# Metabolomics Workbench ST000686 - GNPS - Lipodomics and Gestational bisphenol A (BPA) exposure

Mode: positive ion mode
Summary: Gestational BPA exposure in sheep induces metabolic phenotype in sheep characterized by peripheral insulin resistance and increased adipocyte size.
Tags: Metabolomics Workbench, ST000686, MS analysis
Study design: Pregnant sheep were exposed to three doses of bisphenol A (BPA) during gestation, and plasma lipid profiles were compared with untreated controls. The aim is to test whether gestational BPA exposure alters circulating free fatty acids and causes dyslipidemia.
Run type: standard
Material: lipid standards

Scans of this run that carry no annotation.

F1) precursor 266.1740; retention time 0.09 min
strong (>30%): 266.173
medium (5-30%): 149.022 150.026
weak (<5%): 107.966 164.955 165.003 192.958 199.029 206.088 249.149

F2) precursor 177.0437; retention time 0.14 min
strong (>30%): 98.973
medium (5-30%): 54.987 71.953 116.986 119.086 121.027 134.093 149.021 158.996 159.030

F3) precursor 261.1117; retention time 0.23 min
strong (>30%): 98.975 261.109
medium (5-30%): 99.979 140.000 141.006 158.996 159.032 160.035 178.048 201.062

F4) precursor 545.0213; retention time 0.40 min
strong (>30%): 135.002 299.009 463.016 545.016
medium (5-30%): 186.996 217.008 268.997 381.015 402.936 433.005

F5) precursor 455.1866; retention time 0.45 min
strong (>30%): 455.187
medium (5-30%): 167.054 209.063 311.114 334.947 352.958 383.153 394.954 395.144 395.163

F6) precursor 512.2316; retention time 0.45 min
strong (>30%): 512.231
medium (5-30%): 251.083 301.139 323.119
weak (<5%): 212.096 220.974 239.086 311.121 440.191 476.220

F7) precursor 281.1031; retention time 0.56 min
strong (>30%): 135.080 149.023 150.026 151.028
medium (5-30%): 107.087 119.049 122.030 207.091 221.153 281.101

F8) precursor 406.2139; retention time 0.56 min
strong (>30%): 389.186
medium (5-30%): 105.069 106.074 121.065 122.068 269.127 282.103 406.213
weak (<5%): 123.070 268.122

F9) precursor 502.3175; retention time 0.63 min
strong (>30%): 88.113 502.317
weak (<5%): 88.076 119.086 415.212

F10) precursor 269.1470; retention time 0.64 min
strong (>30%): 269.147
medium (5-30%): 104.997 166.951 186.992 234.194
weak (<5%): 166.043

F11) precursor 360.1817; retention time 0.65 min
strong (>30%): 163.074 360.187
medium (5-30%): 105.034 149.060 214.956 325.233 343.150
weak (<5%): 132.103 196.945 343.099

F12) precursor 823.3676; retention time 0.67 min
strong (>30%): 409.164 437.194
medium (5-30%): 823.369

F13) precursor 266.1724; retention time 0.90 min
strong (>30%): 266.173
medium (5-30%): 149.026 150.027
weak (<5%): 59.051 87.045 238.216

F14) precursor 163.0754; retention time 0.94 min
strong (>30%): 77.040 105.034 163.075
medium (5-30%): 51.026 53.041
weak (<5%): 50.016 95.049

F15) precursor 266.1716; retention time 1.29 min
strong (>30%): 266.173
medium (5-30%): 149.023 150.027
weak (<5%): 121.026 121.035 155.045 165.003 225.018 249.168 249.229

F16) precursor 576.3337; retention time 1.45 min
strong (>30%): 88.113 576.332
weak (<5%): 88.076 479.395 496.418 514.887 515.358

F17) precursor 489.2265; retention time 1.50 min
strong (>30%): 105.070 489.227
medium (5-30%): 119.048 369.170
weak (<5%): 229.087 247.099 249.111 293.101 368.845 383.148

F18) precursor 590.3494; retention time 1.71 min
strong (>30%): 88.113 590.348
medium (5-30%): 530.178 573.401
weak (<5%): 88.076 89.058 291.223 369.186 510.431 572.776

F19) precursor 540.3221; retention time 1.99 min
strong (>30%): 540.320
medium (5-30%): 104.107 203.009 327.205
weak (<5%): 206.059 262.082 309.207 473.264 488.775 492.282

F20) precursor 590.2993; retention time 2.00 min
strong (>30%): 473.265 532.336 590.295
weak (<5%): 104.108 327.291

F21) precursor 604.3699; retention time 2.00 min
strong (>30%): 88.115 604.362
medium (5-30%): 104.106
weak (<5%): 227.134 395.286 569.341

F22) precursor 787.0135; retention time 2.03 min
strong (>30%): 532.338
medium (5-30%): 473.265 533.341 787.013
weak (<5%): 104.108 474.266

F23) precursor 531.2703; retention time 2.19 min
strong (>30%): 119.085 531.274
medium (5-30%): 133.065 411.182 473.265
weak (<5%): 235.147 263.130 307.117 397.199 471.201

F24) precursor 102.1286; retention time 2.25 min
strong (>30%): 60.047 102.130
medium (5-30%): 60.084
weak (<5%): 58.068 74.098

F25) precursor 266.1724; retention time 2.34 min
strong (>30%): 149.023 150.026 266.173
weak (<5%): 59.052 107.970 122.032 165.002 206.085 249.137 249.185

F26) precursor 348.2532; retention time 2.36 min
strong (>30%): 348.250
medium (5-30%): 286.891 313.272 331.002
weak (<5%): 88.112 113.063 253.003 262.979 276.890 331.953

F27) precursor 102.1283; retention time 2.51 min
strong (>30%): 60.047 60.084 102.129
weak (<5%): 57.073 58.069 74.097

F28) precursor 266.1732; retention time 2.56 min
strong (>30%): 149.023 150.027 266.173
medium (5-30%): 122.034 206.088 231.127
weak (<5%): 121.030 192.957 205.091 224.103

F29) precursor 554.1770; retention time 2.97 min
strong (>30%): 355.071 371.102
medium (5-30%): 207.033 223.063 266.999 281.052 285.010 297.083 537.153 554.175

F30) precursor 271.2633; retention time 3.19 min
strong (>30%): 271.259
medium (5-30%): 57.073 83.051 165.091 169.966
weak (<5%): 85.101 89.061

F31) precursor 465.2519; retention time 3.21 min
strong (>30%): 465.249
medium (5-30%): 301.140 391.214 405.229 423.244
weak (<5%): 213.003 262.983 357.007 375.211 406.958

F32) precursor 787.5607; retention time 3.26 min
strong (>30%): 443.268 727.542 787.564
medium (5-30%): 309.210 327.222 383.247 401.257 635.492 653.502 695.514

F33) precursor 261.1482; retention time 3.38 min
strong (>30%): 98.977 99.979 140.004 140.963 158.996 159.035 201.068
medium (5-30%): 116.988 141.007 160.036

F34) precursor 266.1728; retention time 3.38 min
strong (>30%): 149.022 150.026 266.174
medium (5-30%): 207.183
weak (<5%): 121.026 122.031 192.959 205.974 206.087 207.912

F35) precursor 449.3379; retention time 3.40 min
strong (>30%): 59.063 449.343

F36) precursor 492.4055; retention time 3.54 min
strong (>30%): 102.128 363.172 419.235 475.296 492.401
medium (5-30%): 163.015 251.047 307.108 433.270
weak (<5%): 86.098

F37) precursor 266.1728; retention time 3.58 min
strong (>30%): 149.022 150.026 266.174
weak (<5%): 115.076 140.076 165.009 181.015 206.087 206.099 224.980

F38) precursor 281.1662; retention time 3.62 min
strong (>30%): 149.023 150.026 151.028
medium (5-30%): 122.031 207.090 281.168
weak (<5%): 121.028 123.034 205.085 206.089

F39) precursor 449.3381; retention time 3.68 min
strong (>30%): 59.062 449.338
weak (<5%): 375.217 431.876

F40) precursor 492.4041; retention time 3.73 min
strong (>30%): 102.128 363.173 419.234 475.296
medium (5-30%): 251.045 307.109 492.403
weak (<5%): 60.084 324.110 433.271

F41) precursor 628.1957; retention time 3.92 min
strong (>30%): 355.070 371.101 628.195
medium (5-30%): 223.063 266.999 281.051 297.082 341.018 429.089 445.120

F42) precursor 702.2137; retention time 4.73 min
strong (>30%): 355.070 371.101 429.089 445.120 702.214
medium (5-30%): 223.063 281.051 297.082 341.018 667.178

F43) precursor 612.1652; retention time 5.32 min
strong (>30%): 223.063 281.051 297.082 299.062 355.070 612.164
medium (5-30%): 207.031 266.999 373.081 595.136

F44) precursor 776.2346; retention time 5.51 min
strong (>30%): 355.070 371.101 776.232
medium (5-30%): 223.063 281.051 341.018 429.089 445.120 503.108 741.195

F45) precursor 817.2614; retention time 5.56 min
strong (>30%): 817.264
medium (5-30%): 59.062
weak (<5%): 781.201

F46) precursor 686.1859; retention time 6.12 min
strong (>30%): 355.069 371.101 686.182
medium (5-30%): 223.063 266.999 281.050 297.082 299.061 373.080 429.089

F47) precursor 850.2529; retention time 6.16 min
strong (>30%): 355.069 371.101 850.252
medium (5-30%): 281.050 341.017 429.089 445.120 503.107 815.214
weak (<5%): 297.082

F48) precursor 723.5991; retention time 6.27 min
strong (>30%): 664.526 723.599
medium (5-30%): 184.073 540.533
weak (<5%): 124.999 510.521 516.518 534.529 717.592

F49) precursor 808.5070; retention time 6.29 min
strong (>30%): 721.477 808.508
medium (5-30%): 184.073 579.535
weak (<5%): 185.078 253.251 327.292 340.285 451.220

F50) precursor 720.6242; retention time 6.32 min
strong (>30%): 184.073 185.076 186.078
medium (5-30%): 187.080
weak (<5%): 125.000 702.591

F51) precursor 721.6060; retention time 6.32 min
strong (>30%): 721.604
medium (5-30%): 184.073 185.076 186.077
weak (<5%): 125.001 127.004 187.081 188.081 703.586

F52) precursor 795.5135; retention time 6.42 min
strong (>30%): 579.535 795.513
medium (5-30%): 262.051 778.560
weak (<5%): 198.974

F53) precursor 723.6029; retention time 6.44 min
strong (>30%): 723.600
medium (5-30%): 540.535 664.527
weak (<5%): 510.523 516.514 534.525

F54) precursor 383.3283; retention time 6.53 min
strong (>30%): 301.141 383.331
weak (<5%): 81.073 145.102 256.966 323.226 365.313

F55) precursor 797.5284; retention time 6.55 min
strong (>30%): 739.573 797.534
medium (5-30%): 556.511 680.503
weak (<5%): 534.527 581.540 737.425 737.448 738.452 739.525

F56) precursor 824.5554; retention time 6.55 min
strong (>30%): 739.574 824.550
medium (5-30%): 554.218 556.505 680.499 737.441

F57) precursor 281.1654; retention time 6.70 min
strong (>30%): 149.023 150.026 151.028
medium (5-30%): 206.088 207.091 281.166
weak (<5%): 121.028 122.031 123.034 205.085

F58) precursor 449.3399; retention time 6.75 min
strong (>30%): 59.061 343.018 345.011 431.087
medium (5-30%): 59.068 223.063 224.065 326.985 433.086

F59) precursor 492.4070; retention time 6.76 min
strong (>30%): 102.127 363.175 419.238 475.297 492.402
medium (5-30%): 251.049 307.107 380.187 432.083 436.245

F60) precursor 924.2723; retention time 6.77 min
strong (>30%): 924.271
medium (5-30%): 341.017 355.070 371.101 429.088 445.120 889.231
weak (<5%): 281.051 503.108 519.140

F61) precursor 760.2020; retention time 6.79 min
strong (>30%): 355.070 371.101 760.202
medium (5-30%): 184.072 223.063 281.051 429.089 445.124
weak (<5%): 266.998 297.083

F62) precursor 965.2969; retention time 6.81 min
strong (>30%): 965.298
medium (5-30%): 59.062
weak (<5%): 845.607 880.370 904.604 905.437 905.468 907.484 929.227 935.820

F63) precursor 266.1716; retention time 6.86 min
strong (>30%): 149.023 150.026 266.173
medium (5-30%): 122.034 192.960 206.089
weak (<5%): 164.953 165.008 205.082 223.976

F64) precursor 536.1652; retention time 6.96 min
strong (>30%): 281.050 536.169
medium (5-30%): 149.042 221.085 299.063 326.964 359.034 415.030 503.108 519.154

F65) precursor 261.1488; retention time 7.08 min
strong (>30%): 98.976 99.978 140.007 160.037 201.061
medium (5-30%): 56.967 141.003 159.031 160.000

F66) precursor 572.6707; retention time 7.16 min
strong (>30%): 559.547
medium (5-30%): 264.270 334.235 355.283 511.517 511.539 530.488 541.528 541.539 544.466

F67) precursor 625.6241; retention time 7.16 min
strong (>30%): 534.527 625.628
medium (5-30%): 74.099 264.268 282.275 516.516 552.539

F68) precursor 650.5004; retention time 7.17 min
strong (>30%): 650.503
medium (5-30%): 334.242 352.251
weak (<5%): 370.264 394.263 542.457 572.477 590.485 602.483 632.492

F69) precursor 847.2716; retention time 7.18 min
strong (>30%): 571.509 847.274
medium (5-30%): 572.011
weak (<5%): 264.268 334.238 538.492 542.461 547.498 562.504 563.000

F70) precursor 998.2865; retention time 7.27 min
strong (>30%): 998.291
medium (5-30%): 281.051 355.070 371.102 429.089 445.120 503.109 963.253
weak (<5%): 341.018 519.141

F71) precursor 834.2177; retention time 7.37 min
strong (>30%): 355.069 371.101 834.222
medium (5-30%): 223.064 281.051 341.016 429.089 445.119
weak (<5%): 266.998 297.081

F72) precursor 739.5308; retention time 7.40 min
strong (>30%): 579.535 739.529
medium (5-30%): 543.179 556.507 580.536 586.224 680.502
weak (<5%): 568.214 629.268 715.460

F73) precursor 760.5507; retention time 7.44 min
strong (>30%): 579.535 760.553
medium (5-30%): 184.073 492.345 580.540 603.904 628.272 671.316
weak (<5%): 739.037 758.501

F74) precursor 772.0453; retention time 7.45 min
strong (>30%): 772.045
medium (5-30%): 429.239 472.281 492.346 579.544
weak (<5%): 430.246 492.273 741.486 742.484 763.624

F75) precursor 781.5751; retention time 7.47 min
strong (>30%): 492.346 781.576
medium (5-30%): 579.535 646.447
weak (<5%): 433.273 492.277 493.350 646.946 654.287 741.474

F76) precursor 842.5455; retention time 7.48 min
strong (>30%): 784.584 842.543
medium (5-30%): 601.518 725.510
weak (<5%): 579.535

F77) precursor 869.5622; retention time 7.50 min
strong (>30%): 784.584 869.562
medium (5-30%): 601.516 725.509
weak (<5%): 579.536

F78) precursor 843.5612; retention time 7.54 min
strong (>30%): 785.586
medium (5-30%): 602.521 726.512
weak (<5%): 580.537 725.511 784.582

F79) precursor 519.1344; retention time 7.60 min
strong (>30%): 281.051 415.038 503.111
medium (5-30%): 147.066 149.043 221.091 265.011 299.063 326.969 459.356

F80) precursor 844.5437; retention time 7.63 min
strong (>30%): 784.583 844.541
medium (5-30%): 725.508 786.589
weak (<5%): 492.354 579.530 601.518 603.523 686.441 727.512

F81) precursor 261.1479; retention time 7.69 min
strong (>30%): 98.975 140.001
medium (5-30%): 99.980 141.005 141.040 158.997 159.032 159.047 160.035 201.065

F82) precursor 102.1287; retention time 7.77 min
strong (>30%): 60.047 102.129
medium (5-30%): 58.068 60.084
weak (<5%): 72.082 74.099

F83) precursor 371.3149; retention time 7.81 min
strong (>30%): 129.054 147.063 267.002 268.983 355.076 371.315
medium (5-30%): 111.044 299.060 355.226 356.223

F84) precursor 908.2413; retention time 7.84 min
strong (>30%): 908.241
medium (5-30%): 281.051 341.018 355.070 371.102 429.089 445.121
weak (<5%): 297.081 503.108 519.140

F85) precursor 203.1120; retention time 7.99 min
strong (>30%): 82.999 101.008 143.056
medium (5-30%): 101.950 111.003 119.019 157.052 161.063 161.105 173.106

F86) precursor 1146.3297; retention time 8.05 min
strong (>30%): 1146.327
medium (5-30%): 355.070 371.101 429.089 445.121 1111.290
weak (<5%): 281.051 341.017 503.108 519.137

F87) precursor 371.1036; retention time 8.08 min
strong (>30%): 266.999 355.071 371.102
medium (5-30%): 73.048 129.054 147.064 259.188 265.016 281.052 285.011

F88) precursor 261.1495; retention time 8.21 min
strong (>30%): 98.976 159.033
medium (5-30%): 99.979 116.985 140.003 141.004 158.996 160.035 177.048 201.062

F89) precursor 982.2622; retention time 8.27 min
strong (>30%): 982.257
medium (5-30%): 281.050 355.069 371.101 429.088 445.120
weak (<5%): 297.080 341.017 503.105 519.136

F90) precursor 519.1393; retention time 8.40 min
strong (>30%): 281.051 299.062 415.035 503.109 519.141
medium (5-30%): 147.066 149.045 324.989 326.966 341.018

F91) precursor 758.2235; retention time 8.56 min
strong (>30%): 758.224
medium (5-30%): 281.051 299.062 341.018 355.071 415.037 429.090 503.109
weak (<5%): 221.084 359.029

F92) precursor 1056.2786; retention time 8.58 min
strong (>30%): 1056.280
medium (5-30%): 355.070 371.101 429.090 445.120
weak (<5%): 281.052 297.082 341.018 503.108 519.140

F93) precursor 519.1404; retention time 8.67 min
strong (>30%): 281.051 503.107 519.138
medium (5-30%): 147.065 149.044 299.062 326.967 341.020 344.977 415.036

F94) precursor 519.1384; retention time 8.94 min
strong (>30%): 281.050 299.062 415.039 503.109 519.141
medium (5-30%): 147.064 221.085 326.967 341.022 477.376

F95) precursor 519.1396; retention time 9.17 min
strong (>30%): 281.051 299.062 415.036 503.108 519.137
medium (5-30%): 147.064 149.046 326.967 341.014 344.976

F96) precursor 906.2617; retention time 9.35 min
strong (>30%): 906.260
medium (5-30%): 355.070 429.088
weak (<5%): 221.084 281.051 295.103 341.018 359.029 415.036 503.108

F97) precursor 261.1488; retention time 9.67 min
strong (>30%): 98.976 99.979
medium (5-30%): 140.002 141.005 159.032 159.999 160.036 178.048 201.065 242.973

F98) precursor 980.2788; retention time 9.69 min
strong (>30%): 980.281
medium (5-30%): 281.052 355.071 429.089 503.109
weak (<5%): 221.084 299.062 341.018 415.040 963.258

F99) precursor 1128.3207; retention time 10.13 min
strong (>30%): 1128.320
medium (5-30%): 355.070 429.089
weak (<5%): 221.084 281.051 295.103 341.017 415.036 503.107 1111.293

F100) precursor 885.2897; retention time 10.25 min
strong (>30%): 580.830 885.292
medium (5-30%): 581.836 612.887 613.891
weak (<5%): 575.504 579.817 582.840 611.886 825.482

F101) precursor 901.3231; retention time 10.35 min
strong (>30%): 596.858 901.320
medium (5-30%): 597.864 612.886 613.894
weak (<5%): 595.852 598.866 614.898

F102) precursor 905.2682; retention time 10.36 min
strong (>30%): 905.272
weak (<5%): 598.868 599.866 600.871 606.849 611.882 612.883 616.821 616.885 617.887

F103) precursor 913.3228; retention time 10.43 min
strong (>30%): 608.861 609.868 610.874 913.323
medium (5-30%): 611.880 612.886 613.891
weak (<5%): 607.854

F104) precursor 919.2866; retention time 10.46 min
strong (>30%): 613.893 614.896
medium (5-30%): 612.886 615.899

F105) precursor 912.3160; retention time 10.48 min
strong (>30%): 912.318
medium (5-30%): 607.855 608.861 609.868 610.873 611.880 612.886
weak (<5%): 606.851 613.893

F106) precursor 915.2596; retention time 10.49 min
strong (>30%): 610.875 611.881 612.888
medium (5-30%): 609.868 613.893 915.256
weak (<5%): 614.898

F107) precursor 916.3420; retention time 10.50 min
strong (>30%): 611.881 612.888 916.344
medium (5-30%): 613.893
weak (<5%): 610.875 614.897

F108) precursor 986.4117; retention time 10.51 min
strong (>30%): 986.422
medium (5-30%): 88.114 920.301 926.331 926.438
weak (<5%): 88.076 926.310

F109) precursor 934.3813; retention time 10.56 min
strong (>30%): 629.922 934.384
medium (5-30%): 613.893
weak (<5%): 612.887 614.895 628.916 630.923

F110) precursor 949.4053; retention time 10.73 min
strong (>30%): 644.942 949.402
medium (5-30%): 612.886 613.893 645.948
weak (<5%): 611.880 643.934 646.947

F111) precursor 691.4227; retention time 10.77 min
strong (>30%): 301.140 413.266
medium (5-30%): 691.416

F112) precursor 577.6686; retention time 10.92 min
strong (>30%): 526.897
medium (5-30%): 121.102 356.069

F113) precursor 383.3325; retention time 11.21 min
strong (>30%): 301.141 383.332
weak (<5%): 81.070 365.318

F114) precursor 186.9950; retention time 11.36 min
strong (>30%): 104.992 127.955 169.966
medium (5-30%): 85.945 88.023 145.095 145.966 186.993
weak (<5%): 55.056 113.943
